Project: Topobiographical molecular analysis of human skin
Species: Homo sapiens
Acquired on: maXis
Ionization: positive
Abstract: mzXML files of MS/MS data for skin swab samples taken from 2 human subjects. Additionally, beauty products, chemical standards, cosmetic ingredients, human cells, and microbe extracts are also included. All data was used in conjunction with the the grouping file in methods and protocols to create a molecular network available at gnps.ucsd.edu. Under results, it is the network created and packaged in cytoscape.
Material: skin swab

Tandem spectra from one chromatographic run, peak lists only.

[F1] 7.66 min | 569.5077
109.104[0.818];150.100[0.727];214.183[0.818];223.174[0.727];229.201[0.818];245.139[0.727];293.206[0.727];298.208[0.909];317.248[0.727];393.273[0.818];414.273[0.727];428.265[0.757];551.446[0.969];551.523[1.000]

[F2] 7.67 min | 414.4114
105.063[0.317];107.113[0.381];115.144[0.365];123.155[0.349];155.105[0.333];159.169[0.365];175.189[0.381];225.180[0.365];240.203[0.556];255.256[0.365];265.297[0.349];381.437[0.381];411.488[1.000];412.499[0.603]

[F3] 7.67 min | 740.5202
165.212[0.079];249.272[0.092];265.248[0.130];309.373[1.000];310.375[0.218];342.294[0.089];365.247[0.133];682.689[0.089];723.750[0.320];724.760[0.117];726.768[0.095];736.623[0.114];737.632[0.244];737.737[0.085]

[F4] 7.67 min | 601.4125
97.121[0.096];183.192[0.085];261.192[0.217];283.236[0.089];337.208[0.107];365.247[1.000];366.252[0.164];386.424[0.093];551.482[0.085];572.106[0.100];593.106[0.117];593.626[0.085];595.571[0.089];599.604[0.100]

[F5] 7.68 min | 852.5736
125.137[0.521];170.130[0.521];233.238[0.500];263.322[0.479];299.179[0.562];353.195[0.500];365.253[0.687];383.335[0.521];465.384[0.500];509.512[0.854];609.015[0.500];739.742[0.583];760.817[0.500];848.924[1.000]

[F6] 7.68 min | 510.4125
120.095[0.059];125.168[0.065];133.128[0.156];134.130[0.062];178.169[0.067];270.894[0.078];283.264[0.221];284.267[0.105];393.224[0.067];449.536[0.078];467.500[0.062];493.564[1.000];494.566[0.148];495.562[0.108]

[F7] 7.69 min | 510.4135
133.103[0.038];133.126[0.188];177.167[0.113];221.205[0.040];283.264[0.279];284.265[0.053];405.488[0.056];449.526[0.051];450.419[0.043];465.522[0.040];492.563[0.043];493.563[1.000];494.570[0.333];495.570[0.172]

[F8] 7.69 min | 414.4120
95.111[0.345];97.099[0.379];107.107[0.345];148.163[0.345];152.034[0.345];179.163[0.396];237.252[0.414];240.195[0.362];241.213[0.379];289.775[0.483];295.322[0.345];411.430[0.604];411.489[1.000];412.443[0.707]

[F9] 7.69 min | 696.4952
123.119[0.117];177.144[0.113];201.224[0.108];249.228[0.108];309.374[1.000];310.377[0.255];317.069[0.113];335.336[0.121];337.205[0.191];353.312[0.108];365.246[0.139];381.226[0.139];679.713[0.390];680.715[0.195]

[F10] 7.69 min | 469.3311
115.042[0.120];133.129[0.290];177.169[0.137];185.192[0.131];239.224[0.421];240.225[0.213];259.169[0.126];305.085[0.142];337.105[0.109];337.212[0.115];339.339[0.115];449.523[1.000];450.523[0.399];453.477[0.164]

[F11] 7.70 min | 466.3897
133.085[0.154];134.092[0.030];177.111[0.059];221.136[0.073];239.149[0.368];240.151[0.034];299.293[0.078];343.315[0.068];449.382[1.000];450.385[0.197];451.387[0.036]

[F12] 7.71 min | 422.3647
95.048[0.073];115.112[0.089];128.963[0.080];133.084[0.188];171.135[0.125];177.111[0.137];195.121[0.693];196.124[0.121];247.088[0.077];251.041[0.118];275.279[0.134];405.355[1.000];406.365[0.249];407.360[0.128]

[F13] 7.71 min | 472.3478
185.127[0.686];189.163[0.600];205.125[0.858];214.169[0.629];283.296[0.772];331.290[0.743];358.766[0.629];393.324[0.629];417.322[0.600];433.212[0.657];433.338[0.858];453.335[0.971];454.336[0.943];470.349[1.000]

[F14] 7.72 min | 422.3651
133.085[0.198];151.095[0.033];177.111[0.062];178.118[0.031];195.121[0.435];196.124[0.093];261.104[0.031];299.290[0.084];343.317[0.041];405.354[1.000];406.358[0.312];407.362[0.065]

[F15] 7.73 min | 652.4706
109.101[0.047];117.085[0.051];155.132[0.056];177.112[0.045];213.114[0.045];276.220[0.045];309.280[0.107];337.102[1.000];337.239[0.045];338.105[0.120];339.106[0.045];365.145[0.083];384.315[0.054];479.709[0.047]

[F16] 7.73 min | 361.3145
105.032[0.307];133.084[0.050];151.095[0.105];163.074[1.000];164.079[0.110];341.182[0.032]

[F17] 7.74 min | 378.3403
107.069[0.148];133.085[0.320];140.998[0.048];141.162[0.080];151.095[1.000];152.097[0.123];185.013[0.050];211.244[0.070];212.247[0.048];299.291[0.062];337.101[0.048];339.190[0.068];361.329[0.655];362.331[0.177]

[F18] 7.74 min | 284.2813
97.099[0.159];109.102[0.285];111.118[0.172];125.093[0.166];135.115[0.344];139.151[0.258];149.126[0.172];163.145[0.252];177.167[0.166];178.163[0.159];247.239[1.000];248.241[0.212];265.252[0.252];266.254[0.199]

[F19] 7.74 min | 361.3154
105.033[0.250];106.037[0.074];133.084[0.045];151.094[0.145];163.074[1.000];164.077[0.117]

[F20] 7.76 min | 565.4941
107.083[0.044];135.115[0.056];199.166[0.046];213.184[0.055];247.240[0.190];265.251[1.000];266.255[0.123];283.260[0.432];284.265[0.131];309.276[0.063];529.495[0.095];530.499[0.056];547.505[0.089];548.510[0.046]

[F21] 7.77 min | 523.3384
195.118[0.520];211.091[1.000];229.141[0.520];247.223[0.500];273.218[0.600];309.276[0.700];310.278[0.620];383.275[0.540];423.174[0.540];504.399[0.520];521.207[0.620];521.335[0.560];521.381[0.520];521.435[0.500]

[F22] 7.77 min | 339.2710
163.147[0.037];254.246[0.033];297.083[0.038];337.102[1.000]

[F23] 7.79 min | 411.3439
93.072[0.490];107.053[0.510];111.113[0.449];147.078[0.490];147.979[0.490];167.105[0.612];233.031[0.469];251.044[0.469];252.044[0.449];261.106[0.469];341.216[0.490];343.264[0.449];396.417[1.000];405.238[0.531]

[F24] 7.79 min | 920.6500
177.089[0.740];211.943[0.500];225.926[0.500];239.122[0.560];247.927[0.640];256.965[0.540];321.928[0.880];543.962[0.540];565.965[0.660];579.387[0.560];677.979[0.660];678.955[0.540];789.990[1.000];904.662[0.640]

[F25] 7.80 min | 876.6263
125.135[0.273];133.086[0.286];154.082[0.299];162.120[0.273];225.248[0.312];240.177[0.325];310.195[0.286];313.311[0.299];421.217[0.286];600.282[0.325];857.095[0.299];859.630[1.000];860.630[0.468];861.638[0.286]

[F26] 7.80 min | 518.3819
97.098[0.131];171.098[0.212];212.259[0.094];227.127[0.640];228.126[0.202];229.138[0.094];243.123[0.165];245.137[0.845];246.139[0.246];309.279[0.135];313.273[1.000];314.280[0.148];483.364[0.710];484.371[0.256]

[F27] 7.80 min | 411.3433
107.081[0.339];109.069[0.416];117.027[0.385];117.065[0.323];119.082[0.339];123.117[0.354];130.076[0.354];151.076[0.323];157.095[0.385];177.080[0.339];189.128[0.339];395.364[0.477];396.418[1.000];409.326[0.416]

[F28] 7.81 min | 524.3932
163.073[0.625];211.090[0.411];213.221[0.464];257.247[0.786];267.127[0.447];273.182[0.554];311.172[0.429];479.386[0.536];480.399[0.536];507.421[0.554];520.983[0.447];521.220[0.733];521.348[0.554];522.342[1.000]

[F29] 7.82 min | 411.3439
93.068[0.692];95.083[0.564];105.070[0.539];107.046[0.590];117.067[0.564];119.085[0.615];129.967[0.718];155.079[0.590];168.090[0.564];235.066[0.564];363.206[0.692];370.389[0.564];392.343[0.692];396.417[1.000]

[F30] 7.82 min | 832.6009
117.091[0.367];133.082[0.683];272.207[0.500];321.383[0.417];365.134[0.417];475.178[0.383];489.460[0.383];521.343[1.000];522.339[0.400];523.359[0.650];815.606[1.000];816.612[0.683];818.638[0.417];829.567[0.367]
